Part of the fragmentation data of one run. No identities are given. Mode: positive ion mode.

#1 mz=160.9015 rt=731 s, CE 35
160.9021:999 82.0771:605 52.0013:549 132.0496:544 71.0296:501 109.0565:454 68.9141:435

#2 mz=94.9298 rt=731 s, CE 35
57.6589:999 66.1086:891 52.8167:886 68.9178:883

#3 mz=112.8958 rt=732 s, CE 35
69.7058:999 58.9922:879 59.0367:836 51.5656:757

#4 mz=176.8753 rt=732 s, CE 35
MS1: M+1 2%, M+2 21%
176.8757:999 59.2329:223 96.5275:216 75.4849:213 102.2055:213 125.1308:200 108.1816:198 66.7279:196 52.9689:194 70.3172:192 134.1892:189 58.8243:183 121.6799:182 151.2374:180

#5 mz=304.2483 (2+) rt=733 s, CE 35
111.1173:999 69.0703:603 199.1701:242 112.8961:108 525.6898:71 160.9020:71 203.3082:68 220.7200:67 57.4294:64 551.6898:63 52.0394:63 67.7859:63 214.0909:62 196.4591:62 422.0495:61 202.2796:61 293.9148:60 50.2824:53

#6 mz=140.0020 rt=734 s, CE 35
69.0339:999 67.7400:582 65.5964:555 75.3314:553 93.1240:506 77.4065:494 68.8274:470 50.6543:432

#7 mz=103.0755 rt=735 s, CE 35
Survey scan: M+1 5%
86.0967:999 52.6780:247 54.6021:230 51.4507:215 72.3578:211 52.8204:208 51.0333:206

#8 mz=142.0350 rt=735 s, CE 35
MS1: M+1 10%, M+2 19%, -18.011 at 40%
50.6013:999 95.1588:986 62.7066:977 70.9720:908 76.5072:905 63.3596:825 53.0415:810 94.8713:772

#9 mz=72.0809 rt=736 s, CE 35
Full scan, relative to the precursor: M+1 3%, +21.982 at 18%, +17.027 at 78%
72.0812:999 50.9908:77 57.4671:72 60.7264:71 51.0915:67 52.8839:65 69.5893:64

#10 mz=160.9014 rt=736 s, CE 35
160.9018:999 62.7764:604 71.8296:471 58.6619:443 71.8629:419 118.9657:395 60.4276:393 52.7114:376 88.3332:367

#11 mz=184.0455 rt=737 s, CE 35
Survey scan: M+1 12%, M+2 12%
119.0194:999 84.0811:444 101.0089:403 59.9781:328

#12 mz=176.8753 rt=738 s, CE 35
176.8758:999 149.8573:212 121.0771:212 68.0826:212

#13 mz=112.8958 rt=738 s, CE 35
112.8959:999 84.3295:878 55.4149:808 52.4616:753 82.7955:729

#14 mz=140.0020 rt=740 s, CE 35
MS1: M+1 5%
69.0337:999 92.1074:254 94.0642:244 90.1062:218

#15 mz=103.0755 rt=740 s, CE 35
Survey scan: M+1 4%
86.0967:999 69.1215:312 55.2733:297 76.2001:295 55.3029:291 70.0308:282

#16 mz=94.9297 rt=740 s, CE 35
77.9918:999 71.9482:970 88.0111:878 72.9023:783

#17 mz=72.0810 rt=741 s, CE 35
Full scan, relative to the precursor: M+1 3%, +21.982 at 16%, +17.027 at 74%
72.0812:999 51.5769:76 50.8164:74 56.5524:71

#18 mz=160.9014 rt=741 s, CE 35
160.9015:999 97.0889:649 114.9559:632 54.9420:530 56.0720:473

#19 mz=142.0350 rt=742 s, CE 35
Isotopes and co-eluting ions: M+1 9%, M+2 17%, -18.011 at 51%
62.7644:999 91.3038:919 134.6583:909 68.3311:875 79.0760:875 56.9854:823

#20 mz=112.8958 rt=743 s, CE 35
112.8960:999 50.0168:712 90.9126:604

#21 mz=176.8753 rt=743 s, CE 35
176.8759:999 68.9240:244 50.9158:195 169.0767:189 164.1477:186

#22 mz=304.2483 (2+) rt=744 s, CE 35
111.1174:999 69.0703:635 199.1697:230 112.8962:191 173.5343:137 114.8932:114 63.9152:91 331.2141:75 105.7418:75 60.8219:72 553.8452:72 287.6854:71 96.8806:71 323.8573:71 102.6609:70 403.7935:70 81.6676:69 69.9675:69 104.5147:67 123.2084:67

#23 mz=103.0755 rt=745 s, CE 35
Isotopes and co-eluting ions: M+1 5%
86.0969:999 88.5790:239 87.2847:226 51.3197:206 55.2929:192

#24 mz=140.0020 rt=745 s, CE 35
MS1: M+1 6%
69.0339:999 106.9716:667 60.1394:660 70.6197:643 93.3326:637

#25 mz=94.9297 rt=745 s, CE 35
51.3647:999 60.6374:873 66.1701:859 79.4508:856 62.8396:825

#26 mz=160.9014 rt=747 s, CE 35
160.9017:999 60.9510:443 157.8067:433 95.9704:432

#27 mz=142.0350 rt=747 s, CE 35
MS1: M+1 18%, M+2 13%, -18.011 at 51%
110.2359:999 136.2250:975 90.5230:958 71.7352:951 95.9442:934 115.0607:932 66.3285:906 101.3403:897 104.0461:888 72.3614:884 51.5256:856 51.8847:834

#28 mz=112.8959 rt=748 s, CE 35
112.8959:999 54.9891:853 87.9208:674 59.0674:619 66.0334:611

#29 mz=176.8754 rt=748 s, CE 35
176.8761:999 173.5331:259 61.4976:194 50.1789:183 119.1641:181 161.3540:175 157.2968:171 50.7100:170 73.0638:169 54.5013:168 143.9833:162 114.4636:156 124.4352:149

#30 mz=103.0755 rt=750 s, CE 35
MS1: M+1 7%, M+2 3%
86.0967:999 92.6746:306 69.7595:283 55.3463:278 57.0897:273 57.0846:253 83.4638:246

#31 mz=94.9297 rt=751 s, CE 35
70.9192:999 64.9280:986 51.0257:942

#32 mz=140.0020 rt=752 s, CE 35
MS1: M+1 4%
69.0336:999 55.8491:343 84.3608:340 57.4513:328 63.6505:318 62.9818:313 78.1111:294

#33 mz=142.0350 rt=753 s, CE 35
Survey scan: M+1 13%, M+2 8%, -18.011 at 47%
60.9662:999 50.9518:943 106.5772:908 108.2808:846 76.0972:819 91.4041:816

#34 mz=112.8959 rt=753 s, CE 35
82.6575:999 57.9147:960 70.5861:877 103.9970:875 62.5799:863 109.6883:847 71.2733:844 57.3266:828 50.7629:818

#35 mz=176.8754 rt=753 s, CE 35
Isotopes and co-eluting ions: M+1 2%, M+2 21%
176.8760:999 52.9361:191 91.8863:186 73.9973:169

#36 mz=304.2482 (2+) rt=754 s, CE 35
111.1174:999 69.0703:536 199.1697:175 112.8961:167 173.5459:122 195.2427:62 172.4607:61 65.6672:60 127.4734:59 64.8516:57 71.8464:56 93.5652:56 160.9386:56 112.2509:56 265.2820:55 128.3843:55 541.1937:54 85.1307:52 543.5933:51 54.3144:49 53.7576:48 52.5162:47

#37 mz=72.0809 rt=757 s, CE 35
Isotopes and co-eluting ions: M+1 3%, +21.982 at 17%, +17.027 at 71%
72.0812:999 52.5268:91 60.1946:91 52.9298:82 52.5876:80 54.3510:79 63.7124:74

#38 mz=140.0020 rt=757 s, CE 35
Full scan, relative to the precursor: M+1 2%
69.0338:999 68.0200:460 77.9522:459 92.1017:391 87.9234:389 58.0363:359

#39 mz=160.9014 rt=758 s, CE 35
160.9019:999 80.2098:633 150.6947:458 50.8695:434 61.8204:427 71.7903:425 81.2765:424 77.4671:414

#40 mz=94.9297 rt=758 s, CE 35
85.0996:999 78.9637:941 53.0208:896

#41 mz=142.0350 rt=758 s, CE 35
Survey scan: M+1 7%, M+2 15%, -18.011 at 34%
61.1364:999 82.3558:975 68.1428:973 58.9613:846 83.8803:841 91.5833:831 91.9609:814

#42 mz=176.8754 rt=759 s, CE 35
176.8759:999 168.1338:227 79.0093:211 67.0959:200 136.0432:194 108.9492:186 59.0525:185 136.1349:181 52.9498:164 95.1309:164

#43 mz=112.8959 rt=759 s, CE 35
62.5468:999 99.2141:789 74.7347:777 78.1957:746 52.4340:672

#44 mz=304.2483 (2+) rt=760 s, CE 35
111.1174:999 69.0703:510 199.1698:298 112.8961:126 591.3420:79 229.9807:76 121.2061:76 496.4912:73 278.8648:71 132.3856:71 518.5870:71 51.0320:70 312.8878:70 62.7765:69 57.6976:69 189.9174:67 55.3575:65 104.0984:63 53.4540:59

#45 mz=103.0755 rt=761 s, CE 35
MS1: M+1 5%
86.0967:999 54.2221:261 52.4092:235 52.3762:235

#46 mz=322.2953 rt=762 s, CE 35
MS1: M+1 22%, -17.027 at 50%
89.0602:999 112.8961:407 114.8934:372 160.9019:341 149.9740:233 189.2135:219 149.9674:209 129.9633:200 61.9664:198 82.9412:196 67.9440:177 71.9971:175

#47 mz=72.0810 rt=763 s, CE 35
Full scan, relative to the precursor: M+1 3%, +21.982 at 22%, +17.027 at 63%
72.0812:999 57.6076:115 53.1853:113 64.1284:104 53.6302:94

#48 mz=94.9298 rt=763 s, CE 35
68.6351:999 56.6626:917 55.6294:877 54.2213:872 62.4272:864

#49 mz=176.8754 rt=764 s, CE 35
176.8758:999 173.5337:457 173.5598:209 123.4152:203 110.9972:201 54.2696:196 101.1817:191 63.2536:184 76.1253:178 80.5959:176 106.0070:175 68.8276:157 65.6923:157 67.3134:150

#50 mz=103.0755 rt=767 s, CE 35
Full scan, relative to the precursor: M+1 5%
86.0968:999 86.4595:295 89.4451:285 72.8525:272 66.5149:241 56.0777:236

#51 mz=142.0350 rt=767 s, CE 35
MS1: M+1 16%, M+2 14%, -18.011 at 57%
65.2300:999 93.2942:890 86.9970:874 58.9339:868 72.2937:850 89.0141:799 102.3758:781

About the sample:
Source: Vibrio cholerae
Mass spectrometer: Thermo Fusion Orbitrap
Material: bacterial cells
Method: hilic pos
Strain: N16961 background
Sample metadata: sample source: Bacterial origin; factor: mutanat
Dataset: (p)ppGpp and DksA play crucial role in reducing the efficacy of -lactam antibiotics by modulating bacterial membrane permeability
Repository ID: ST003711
